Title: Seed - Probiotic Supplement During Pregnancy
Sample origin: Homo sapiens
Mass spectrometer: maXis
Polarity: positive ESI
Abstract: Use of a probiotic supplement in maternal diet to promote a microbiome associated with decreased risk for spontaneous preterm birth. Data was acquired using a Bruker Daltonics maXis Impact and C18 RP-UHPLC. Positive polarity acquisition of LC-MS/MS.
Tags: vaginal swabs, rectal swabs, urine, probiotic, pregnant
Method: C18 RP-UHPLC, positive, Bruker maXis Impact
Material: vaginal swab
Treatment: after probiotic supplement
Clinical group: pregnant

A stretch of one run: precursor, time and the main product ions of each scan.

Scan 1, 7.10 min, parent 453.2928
strong (>30%): 453.292
medium (5-30%): 450.284
weak (<5%): 451.285 450.787 387.178 386.185 385.181 233.068 189.042 144.074 133.085 89.059

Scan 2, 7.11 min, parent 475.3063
strong (>30%): 475.305 473.345

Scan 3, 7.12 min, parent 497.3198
strong (>30%): 497.319
weak (<5%): 495.310 494.814 494.310 415.191 397.163 379.163 133.084 121.102 89.059

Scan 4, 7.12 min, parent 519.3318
strong (>30%): 519.331
medium (5-30%): 517.370
weak (<5%): 516.827 516.323

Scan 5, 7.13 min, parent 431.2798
strong (>30%): 431.278 429.317
medium (5-30%): 428.772 89.060
weak (<5%): 428.273 133.085

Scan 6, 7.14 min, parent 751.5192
strong (>30%): 751.518

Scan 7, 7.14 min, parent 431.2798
strong (>30%): 431.278 429.317
medium (5-30%): 428.770 428.272 89.059
weak (<5%): 133.085

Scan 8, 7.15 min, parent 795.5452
strong (>30%): 795.545

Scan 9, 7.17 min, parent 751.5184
strong (>30%): 751.519

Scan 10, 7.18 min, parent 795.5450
strong (>30%): 795.545

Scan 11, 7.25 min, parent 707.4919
strong (>30%): 707.492

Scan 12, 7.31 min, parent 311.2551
strong (>30%): 311.256
medium (5-30%): 149.058 105.030

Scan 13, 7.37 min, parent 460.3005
strong (>30%): 460.298 458.318 457.312
medium (5-30%): 457.250 441.317 440.306 415.273 399.302 345.236 343.227 327.219 239.173 177.111

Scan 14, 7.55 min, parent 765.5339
strong (>30%): 765.534
weak (<5%): 763.433

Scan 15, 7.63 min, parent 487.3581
strong (>30%): 487.359
medium (5-30%): 485.349
weak (<5%): 95.084

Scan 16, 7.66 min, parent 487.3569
strong (>30%): 487.358 470.337 469.330
medium (5-30%): 485.342 424.331 423.329 285.180
weak (<5%): 441.335 428.327 427.322 381.315 331.183 327.271 187.110 137.134 135.079 95.083

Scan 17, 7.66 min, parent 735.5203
strong (>30%): 735.521
medium (5-30%): 733.468
weak (<5%): 732.440 337.096

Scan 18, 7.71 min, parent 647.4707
strong (>30%): 647.470
medium (5-30%): 337.103
weak (<5%): 645.454 645.394

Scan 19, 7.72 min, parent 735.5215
strong (>30%): 735.524
weak (<5%): 733.444 644.006 615.409

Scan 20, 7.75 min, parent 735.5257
strong (>30%): 735.521
weak (<5%): 735.420 734.473 734.401

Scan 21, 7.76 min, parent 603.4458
strong (>30%): 603.444
weak (<5%): 601.292 95.083

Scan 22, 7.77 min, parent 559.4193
strong (>30%): 559.417
weak (<5%): 557.401

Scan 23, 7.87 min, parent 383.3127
strong (>30%): 383.313 381.331
medium (5-30%): 145.043 111.035

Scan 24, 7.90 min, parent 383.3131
strong (>30%): 383.313 381.330
medium (5-30%): 111.038
weak (<5%): 347.287

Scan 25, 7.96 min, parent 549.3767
strong (>30%): 549.377
medium (5-30%): 547.360
weak (<5%): 546.398 515.318

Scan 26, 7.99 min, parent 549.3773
strong (>30%): 549.376
medium (5-30%): 547.362

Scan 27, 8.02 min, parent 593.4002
strong (>30%): 593.401
medium (5-30%): 591.433 591.387 590.435 477.335

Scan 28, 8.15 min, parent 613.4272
strong (>30%): 613.429
medium (5-30%): 611.387 610.417 610.348
weak (<5%): 411.366

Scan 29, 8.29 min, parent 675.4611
strong (>30%): 675.464
medium (5-30%): 673.484 365.138
weak (<5%): 672.466

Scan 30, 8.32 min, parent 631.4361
strong (>30%): 631.441
medium (5-30%): 629.420 628.454
weak (<5%): 321.240

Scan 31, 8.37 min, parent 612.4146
strong (>30%): 612.412 610.345 609.338
medium (5-30%): 610.464 610.416 609.474 609.412 313.168 283.264

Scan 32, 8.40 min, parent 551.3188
strong (>30%): 551.318
medium (5-30%): 549.289 495.264 478.243 477.246 451.275 450.252 449.255
weak (<5%): 549.372 519.318 295.183

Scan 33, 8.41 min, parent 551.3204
strong (>30%): 551.321
medium (5-30%): 549.362 519.304 495.259 477.249 451.256 449.247

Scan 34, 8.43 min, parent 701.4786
strong (>30%): 701.482
weak (<5%): 525.349 447.293 438.291

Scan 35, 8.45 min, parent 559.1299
strong (>30%): 559.132
weak (<5%): 557.369

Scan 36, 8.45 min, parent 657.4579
strong (>30%): 657.455
weak (<5%): 655.426

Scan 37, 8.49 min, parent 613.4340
strong (>30%): 613.429
medium (5-30%): 611.910 611.409 611.325 610.347

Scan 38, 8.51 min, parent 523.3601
strong (>30%): 523.353 521.370 507.410 339.290 211.092

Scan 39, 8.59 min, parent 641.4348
strong (>30%): 641.438
weak (<5%): 638.438 121.015

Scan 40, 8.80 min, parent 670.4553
strong (>30%): 670.459
weak (<5%): 669.444
